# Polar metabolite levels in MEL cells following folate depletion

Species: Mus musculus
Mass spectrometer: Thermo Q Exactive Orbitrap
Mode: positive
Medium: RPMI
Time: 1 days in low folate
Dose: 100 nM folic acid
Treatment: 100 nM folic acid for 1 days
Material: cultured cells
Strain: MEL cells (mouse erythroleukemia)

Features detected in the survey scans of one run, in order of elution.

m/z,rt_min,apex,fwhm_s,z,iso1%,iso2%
127.123,5.27,1.5e5,20,-,-,-
358.124,5.27,6.6e4,20,-,-,-
169.170,5.27,5.7e4,19,-,-,-
187.120,5.29,2.0e5,15,-,-,-
120.102,5.29,1.2e5,13,-,-,-
182.104,5.29,1.1e5,17,-,-,-
136.022,5.29,6.7e4,15,-,-,-
455.188,5.30,2.4e5,15,-,-,-
229.101,5.32,1.0e5,16,-,-,-
155.107,5.32,8.0e4,193,-,-,-
250.080,5.32,7.0e4,6,-,-,-
206.066,5.32,5.6e4,22,-,-,-
164.044,5.34,7.7e4,16,-,-,-
236.164,5.34,6.2e4,12,-,-,-
198.112,5.39,9.6e4,51,-,-,-
228.232,5.39,8.7e4,79,-,-,-
203.183,5.39,7.0e4,39,-,-,-
227.183,5.39,5.8e4,7,-,-,-
173.128,5.39,5.8e4,28,-,-,-
238.180,5.39,5.6e4,13,-,-,-
173.092,5.42,2.7e5,16,-,-,-
308.117,5.42,9.9e4,29,-,-,-
420.125,5.42,8.8e4,17,-,-,-
140.082,5.42,7.2e4,12,-,-,-
132.096,5.44,1.5e5,9,-,-,-
273.157,5.44,1.0e5,10,-,-,-
144.102,5.44,6.4e4,14,-,-,-
139.113,5.46,1.2e5,9,-,-,-
114.055,5.46,9.4e4,17,-,-,-
129.066,5.46,8.5e4,24,-,-,-
73.076,5.46,8.4e4,17,-,-,-
731.541,5.46,5.8e4,13,-,-,-
211.169,5.46,5.7e4,11,-,-,-
138.116,5.49,7.8e5,9,-,-,-
250.051,5.49,9.1e4,30,-,-,-
216.058,5.49,8.4e4,22,-,-,-
120.066,5.49,6.6e4,22,-,-,-
268.140,5.49,6.2e4,10,-,-,-
175.119,5.49,5.8e4,10,-,-,-
209.092,5.51,3.5e5,20,-,-,-
243.170,5.51,1.9e5,19,-,-,-
140.126,5.51,1.9e5,203,-,-,-
188.092,5.51,1.7e5,58,-,-,-
252.102,5.51,1.4e5,19,-,-,-
196.072,5.51,1.3e5,72,-,-,-
111.055,5.51,8.8e4,23,-,-,-
770.604,5.51,7.3e4,14,-,-,-
159.169,5.51,6.9e4,42,-,-,-
718.537,5.51,6.6e4,7,-,-,-
780.551,5.51,6.0e4,6,-,-,-
373.242,5.51,6.0e4,22,-,-,-
172.115,5.53,5.3e5,408,-,-,-
176.066,5.53,2.8e5,20,-,-,-
132.097,5.53,2.5e5,13,-,-,-
132.107,5.53,2.2e5,10,-,-,-
139.114,5.53,1.5e5,10,-,-,-
134.106,5.53,1.4e5,17,-,-,-
139.125,5.53,9.9e4,11,-,-,-
141.123,5.53,9.8e4,16,-,-,-
126.066,5.53,8.2e4,24,-,-,-
768.588,5.53,6.0e4,12,-,-,-
133.133,5.53,5.6e4,9,-,-,-
747.572,5.53,5.6e4,14,-,-,-
370.233,5.54,2.3e5,17,-,-,-
133.099,5.56,1.3e5,17,-,-,-
330.060,5.56,8.7e4,48,-,-,-
156.138,5.56,6.9e4,48,-,-,-
180.102,5.56,6.7e4,13,-,-,-
171.186,5.56,6.4e4,36,-,-,-
783.570,5.56,6.3e4,10,-,-,-
155.118,5.56,6.2e4,19,-,-,-
183.083,5.56,6.2e4,16,-,-,-
267.195,5.56,5.9e4,12,-,-,-
756.552,5.56,5.8e4,13,-,-,-
256.227,5.56,6.2e4,14,-,-,-
221.092,5.58,2.4e5,20,-,-,-
132.097,5.58,2.2e5,11,-,-,-
469.436,5.58,1.5e5,19,1,38,-
138.122,5.58,1.4e5,17,-,-,-
251.981,5.58,1.2e5,42,-,-,-
269.211,5.58,1.1e5,13,-,-,-
211.200,5.58,1.0e5,81,-,-,-
236.124,5.58,9.6e4,14,-,-,-
789.616,5.58,9.4e4,23,-,-,-
156.077,5.58,8.8e4,29,-,-,-
332.145,5.58,8.0e4,19,-,-,-
311.185,5.58,7.2e4,9,-,-,-
132.061,5.58,7.2e4,14,-,-,-
168.158,5.58,6.7e4,22,-,-,-
134.109,5.58,6.7e4,14,-,-,-
127.123,5.58,6.2e4,7,-,-,-
274.201,5.58,6.2e4,4,-,-,-
283.190,5.58,5.7e4,9,-,-,-
206.066,5.58,5.6e4,19,-,-,-
96.081,5.61,1.7e5,247,-,-,-
720.586,5.61,6.8e4,16,-,-,-
163.133,5.61,6.6e4,14,-,-,-
359.290,5.61,6.5e4,4,-,-,-
162.112,5.61,6.4e4,14,-,-,-
199.049,5.61,6.0e4,14,-,-,-
139.114,5.63,1.4e5,9,-,-,-
162.069,5.63,7.6e4,6,-,-,-
184.133,5.63,7.4e4,13,-,-,-
173.128,5.63,6.8e4,17,-,-,-
91.743,5.63,6.8e4,32,-,-,-
172.153,5.63,6.7e4,10,-,-,-
288.119,5.68,1.3e5,16,-,-,-
281.086,5.68,9.2e4,13,-,-,-
172.097,5.68,6.0e4,9,-,-,-
242.175,5.68,5.6e4,20,-,-,-
183.149,5.70,1.9e5,148,-,-,-
132.108,5.70,1.2e5,20,-,-,-
171.186,5.70,6.3e4,7,-,-,-
156.102,5.70,5.8e4,14,-,-,-
246.170,5.70,5.8e4,10,-,-,-
128.045,5.73,1.1e5,19,-,-,-
246.133,5.73,7.0e4,14,-,-,-
125.107,5.75,7.7e4,78,-,-,-
84.056,5.75,7.5e4,14,-,-,-
344.163,5.77,2.5e5,26,-,-,-
88.051,5.77,1.8e5,14,-,-,-
156.077,5.77,9.2e4,7,-,-,-
340.268,5.77,5.6e4,22,-,-,-
550.629,5.80,6.9e4,13,-,-,-
180.102,5.80,6.4e4,6,-,-,-
301.285,5.80,5.6e4,11,-,-,-
162.068,5.82,3.2e5,17,-,-,-
257.153,5.82,8.2e4,14,-,-,-
162.083,5.85,2.5e5,9,-,-,-
344.316,5.85,8.3e4,7,-,-,-
236.164,5.85,7.2e4,10,-,-,-
417.040,5.87,1.1e5,100,-,-,-
162.087,5.87,9.0e4,7,-,-,-
290.269,5.87,8.6e4,11,-,-,-
160.181,5.87,7.4e4,19,-,-,-
129.139,5.87,7.4e4,53,-,-,-
203.183,5.87,7.4e4,6,-,-,-
200.128,5.87,7.0e4,56,-,-,-
227.103,5.87,6.6e4,11,-,-,-
201.160,5.87,6.3e4,6,-,-,-
70.065,5.87,5.9e4,58,-,-,-
162.008,5.87,5.5e4,13,-,-,-
162.069,5.89,4.4e5,14,-,-,-
162.020,5.89,1.2e5,14,-,-,-
100.112,5.89,9.8e4,83,-,-,-
169.170,5.89,7.0e4,6,-,-,-
461.272,5.89,6.9e4,14,-,-,-
126.128,5.89,6.0e4,13,-,-,-
141.066,5.89,6.0e4,10,-,-,-
210.196,5.92,6.4e5,186,-,-,-
113.054,5.92,2.1e5,16,-,-,-
146.053,5.92,1.3e5,23,-,-,-
162.063,5.92,1.1e5,7,-,-,-
196.083,5.92,9.5e4,17,-,-,-
116.045,5.92,8.3e4,11,-,-,-
148.097,5.92,7.0e4,11,-,-,-
169.134,5.92,6.9e4,7,-,-,-
143.081,5.92,6.3e4,29,-,-,-
259.982,5.92,6.2e4,4,-,-,-
113.047,5.92,6.1e4,6,-,-,-
223.093,5.94,5.4e5,11,-,-,-
168.138,5.94,1.6e5,286,-,-,-
390.203,5.94,5.9e4,4,-,-,-
288.112,5.94,5.7e4,13,-,-,-
173.128,5.94,5.7e4,11,-,-,-
273.119,5.95,2.0e5,11,-,-,-
164.080,5.97,5.4e5,24,-,-,-
184.058,5.97,4.7e5,17,-,-,-
167.154,5.97,4.6e5,237,-,-,-
144.065,5.97,2.6e5,34,-,-,-
206.040,5.97,2.4e5,26,-,-,-
358.980,5.97,1.3e5,22,1,29,-
123.040,5.97,1.2e5,252,-,-,-
300.120,5.97,1.1e5,10,-,-,-
143.056,5.97,1.0e5,16,-,-,-
782.566,5.97,9.7e4,16,-,-,-
261.120,5.97,8.6e4,5,-,-,-
254.175,5.97,8.5e4,22,-,-,-
236.124,5.97,8.5e4,13,-,-,-
184.133,5.97,8.4e4,10,-,-,-
470.440,5.97,7.5e4,6,-,-,-
343.295,5.97,7.3e4,7,-,-,-
156.077,5.97,6.9e4,7,-,-,-
354.285,5.97,6.6e4,4,-,-,-
359.204,5.97,5.8e4,14,-,-,-
84.044,5.99,6.2e5,26,-,-,-
87.100,5.99,5.5e5,16,-,-,-
126.054,5.99,3.8e5,16,-,-,-
194.085,5.99,3.8e5,62,-,-,-
163.073,5.99,2.6e5,21,-,-,-
128.058,5.99,2.0e5,14,-,-,-
97.991,5.99,1.7e5,107,-,-,-
174.998,5.99,1.7e5,141,-,-,-
168.090,5.99,1.6e5,26,-,-,-
114.055,5.99,1.4e5,40,-,-,-
160.152,5.99,1.1e5,162,-,-,-
102.055,5.99,9.9e4,43,-,-,-
158.137,5.99,9.9e4,194,-,-,-
344.243,5.99,9.4e4,4,-,-,-
133.133,5.99,8.1e4,6,-,-,-
141.123,5.99,8.0e4,20,-,-,-
172.097,5.99,7.7e4,10,-,-,-
275.233,5.99,6.4e4,6,-,-,-
334.113,5.99,6.2e4,7,-,-,-
772.583,5.99,6.2e4,10,-,-,-
200.032,6.01,8.9e4,19,-,-,-
272.138,6.01,7.4e4,4,-,-,-
748.611,6.01,6.4e4,7,-,-,-
291.070,6.02,6.8e4,19,-,-,-
370.233,6.04,2.6e5,17,1,24,-
280.150,6.04,2.4e5,19,-,-,-
133.099,6.04,1.3e5,19,-,-,-
162.021,6.04,1.3e5,7,-,-,-
366.187,6.04,1.1e5,14,-,-,-
139.018,6.04,8.6e4,7,-,-,-
300.216,6.04,8.5e4,3,-,-,-
132.061,6.04,7.5e4,17,-,-,-
284.206,6.04,6.5e4,10,-,-,-
517.421,6.04,6.4e4,11,-,-,-
160.097,6.04,6.4e4,6,-,-,-
180.102,6.04,6.2e4,7,-,-,-
137.046,6.06,3.7e5,22,-,-,-
252.102,6.06,1.2e5,10,-,-,-
162.131,6.06,1.2e5,9,-,-,-
311.269,6.06,8.0e4,6,-,-,-
360.977,6.06,7.7e4,28,-,-,-
745.593,6.06,6.6e4,17,-,-,-
425.301,6.06,6.5e4,9,-,-,-
358.222,6.06,6.3e4,9,-,-,-
396.161,6.06,5.6e4,10,-,-,-
469.436,6.08,1.8e5,20,-,-,-
162.086,6.08,1.2e5,9,-,-,-
273.048,6.08,9.4e4,16,-,-,-
257.074,6.08,9.3e4,17,-,-,-
371.326,6.08,8.2e4,9,-,-,-
269.088,6.11,2.4e5,15,1,13,-
252.119,6.11,9.3e4,6,-,-,-
168.158,6.11,7.6e4,19,-,-,-
138.048,6.13,4.2e5,7,-,-,-
168.150,6.13,5.6e4,16,-,-,-
258.108,6.20,5.6e4,6,-,-,-
190.107,6.25,5.0e5,94,-,-,-
199.180,6.25,3.0e5,225,-,-,-
182.190,6.25,2.3e5,32,-,-,-
155.154,6.25,8.2e4,20,-,-,-
242.158,6.25,6.4e4,13,-,-,-
125.107,6.25,6.1e4,12,-,-,-
383.399,6.28,7.1e5,52,-,-,-
235.092,6.28,3.0e5,56,-,-,-
210.061,6.30,5.6e5,32,-,-,-
185.165,6.30,2.6e5,126,-,-,-
203.183,6.30,6.0e4,70,-,-,-
215.016,6.30,5.8e4,7,-,-,-
151.058,6.32,7.7e4,6,-,-,-
215.131,6.35,1.2e5,19,-,-,-
199.107,6.37,5.2e5,20,-,-,-
207.061,6.37,3.4e5,36,-,-,-
203.103,6.37,2.0e5,29,-,-,-
148.043,6.37,2.0e5,23,-,-,-
157.071,6.37,1.2e5,20,-,-,-
295.023,6.37,7.6e4,13,-,-,-
428.084,6.37,6.0e4,6,-,-,-
172.067,6.37,5.7e4,17,-,-,-
104.053,6.40,2.1e5,22,-,-,-
193.054,6.40,9.1e4,30,-,-,-
241.059,6.40,6.3e4,9,-,-,-
166.053,6.40,6.0e4,12,-,-,-
169.134,6.40,5.6e4,23,-,-,-
155.069,6.42,5.4e5,23,-,-,-
109.063,6.42,2.1e5,23,-,-,-
238.092,6.42,1.6e5,26,-,-,-
140.044,6.42,1.1e5,19,-,-,-
158.068,6.44,5.7e5,23,-,-,-
162.112,6.44,1.5e5,20,-,-,-
159.092,6.44,1.0e5,22,-,-,-
155.075,6.44,1.0e5,24,-,-,-
362.119,6.47,1.4e5,17,1,8,-
146.045,6.47,5.7e4,14,-,-,-
154.056,6.49,1.8e5,23,-,-,-
570.457,6.49,7.0e4,35,-,-,-
180.102,6.49,5.7e4,50,-,-,-
232.092,6.52,1.9e5,19,-,-,-
384.403,6.52,1.9e5,66,-,-,-
151.058,6.54,7.4e4,7,-,-,-
260.053,6.56,2.5e5,19,-,-,-
377.162,6.56,1.3e5,12,-,-,-
371.147,6.56,1.1e5,13,-,-,-
162.998,6.56,9.3e4,67,-,-,-
365.172,6.57,2.1e5,14,1,21,-
293.151,6.57,1.7e5,16,1,19,-
205.090,6.59,2.7e5,20,-,-,-
283.123,6.59,1.3e5,15,-,-,-
370.133,6.59,1.1e5,22,-,-,-
245.082,6.59,7.9e4,19,-,-,-
325.160,6.59,7.6e4,17,-,-,-
364.176,6.59,6.0e4,13,-,-,-
326.070,6.59,6.0e4,20,-,-,-
138.055,6.61,3.4e5,23,-,-,-
648.461,6.61,5.6e4,23,-,-,-
268.158,6.64,3.4e5,20,-,-,-
144.065,6.64,2.7e5,25,-,-,-
168.065,6.64,1.1e5,28,-,-,-
246.094,6.66,1.8e5,16,-,-,-
126.055,6.66,1.3e5,29,-,-,-
248.093,6.66,7.9e4,17,-,-,-
371.128,6.69,3.3e5,18,1,14,-
230.083,6.69,8.3e4,12,-,-,-
310.196,6.69,7.6e4,19,-,-,-
147.076,6.69,6.1e4,20,-,-,-
170.117,6.73,5.7e4,26,-,-,-
234.982,6.76,1.2e5,66,-,-,-
118.123,6.76,1.2e5,17,-,-,-
166.107,6.78,2.3e5,17,-,-,-
90.091,6.78,2.3e5,16,-,-,-
178.123,6.78,2.3e5,26,-,-,-
125.107,6.78,7.1e4,50,-,-,-
237.108,6.83,5.6e5,53,-,-,-
318.129,6.83,2.4e5,19,-,-,-
229.154,6.83,9.8e4,31,-,-,-
190.012,6.86,2.7e5,15,-,-,-
197.114,6.88,2.0e5,15,-,-,-
240.156,6.88,1.6e5,15,-,-,-
153.054,6.88,7.4e4,15,-,-,-
286.661,6.93,1.0e5,13,-,-,-
156.149,6.95,3.3e5,153,-,-,-
129.102,6.95,1.0e5,27,-,-,-
156.987,6.95,5.7e4,51,-,-,-
429.245,6.96,1.0e5,23,-,-,-
168.077,6.98,1.5e5,20,-,-,-
153.051,6.98,6.5e4,56,-,-,-
242.222,6.98,5.6e4,16,-,-,-
203.139,7.00,6.5e4,19,-,-,-
158.154,7.03,7.0e5,25,1,9,-
177.088,7.03,1.2e5,21,-,-,-
117.139,7.03,9.4e4,89,-,-,-
198.087,7.03,7.3e4,17,-,-,-
188.176,7.06,4.2e5,210,1,10,-
280.150,7.06,2.9e5,12,1,14,-
185.184,7.06,1.9e5,140,-,-,-
128.953,7.06,1.6e5,33,-,-,-
154.134,7.06,7.2e4,29,-,-,-
212.118,7.06,6.1e4,24,-,-,-
222.055,7.06,5.8e4,26,-,-,-
264.155,7.08,5.8e5,10,1,11,-
181.028,7.10,8.1e5,33,-,-,-
165.051,7.10,7.5e5,31,1,11,15
141.139,7.10,4.8e5,341,1,12,-
149.013,7.10,1.3e5,70,-,-,-
158.012,7.10,1.1e5,25,-,-,-
184.060,7.10,9.6e4,13,-,-,-
230.006,7.10,9.5e4,42,-,-,-
202.071,7.10,8.6e4,11,-,-,-
245.149,7.10,7.4e4,38,-,-,-
145.170,7.10,6.8e4,52,-,-,-
186.160,7.10,6.2e4,21,-,-,-
199.001,7.10,6.2e4,28,-,-,-
151.012,7.10,6.0e4,57,-,-,-
140.002,7.14,7.6e5,31,-,-,-
89.107,7.14,4.7e5,113,-,-,-
124.024,7.14,3.8e5,30,-,-,-
214.032,7.14,2.9e5,42,-,-,-
257.074,7.14,2.8e5,16,1,10,-
241.079,7.14,2.5e5,13,-,-,-
273.048,7.14,1.5e5,13,-,-,-
142.035,7.14,1.5e5,31,-,-,-
98.975,7.14,1.4e5,30,-,-,-
245.233,7.14,9.6e4,23,-,-,-
129.139,7.14,8.7e4,37,-,-,-
246.074,7.14,8.6e4,29,-,-,-
240.207,7.14,7.8e4,9,-,-,-
204.995,7.14,7.1e4,20,-,-,-
315.172,7.14,7.0e4,9,-,-,-
232.083,7.18,2.0e5,7,-,-,-
230.186,7.18,1.7e5,16,-,-,-
84.044,7.18,1.4e5,9,-,-,-
239.106,7.18,1.1e5,9,-,-,-
141.066,7.18,8.2e4,9,-,-,-
164.092,7.18,8.1e4,12,-,-,-
367.197,7.18,7.9e4,10,-,-,-
219.080,7.18,6.9e4,14,-,-,-
253.129,7.18,5.6e4,7,-,-,-
128.071,7.18,5.6e4,22,-,-,-
364.125,7.20,2.2e5,9,1,20,-
371.192,7.20,1.1e5,12,-,-,-
312.120,7.20,5.6e4,10,-,-,-
250.139,7.22,6.1e5,7,1,11,9
234.145,7.22,6.0e5,11,-,-,-
176.038,7.22,5.9e5,11,-,-,-
172.060,7.22,3.9e5,9,-,-,-
188.055,7.22,3.7e5,9,-,-,-
334.113,7.22,3.5e5,8,1,11,-
374.105,7.22,3.5e5,7,1,11,33
148.060,7.22,3.0e5,11,-,-,-
261.144,7.22,2.9e5,8,-,-,-
397.181,7.22,2.7e5,7,1,15,-
346.054,7.22,2.0e5,7,-,-,-
357.176,7.22,1.7e5,8,-,-,-
161.092,7.22,1.6e5,9,-,-,-
327.166,7.22,1.6e5,8,-,-,-
208.064,7.22,1.5e5,7,-,-,-
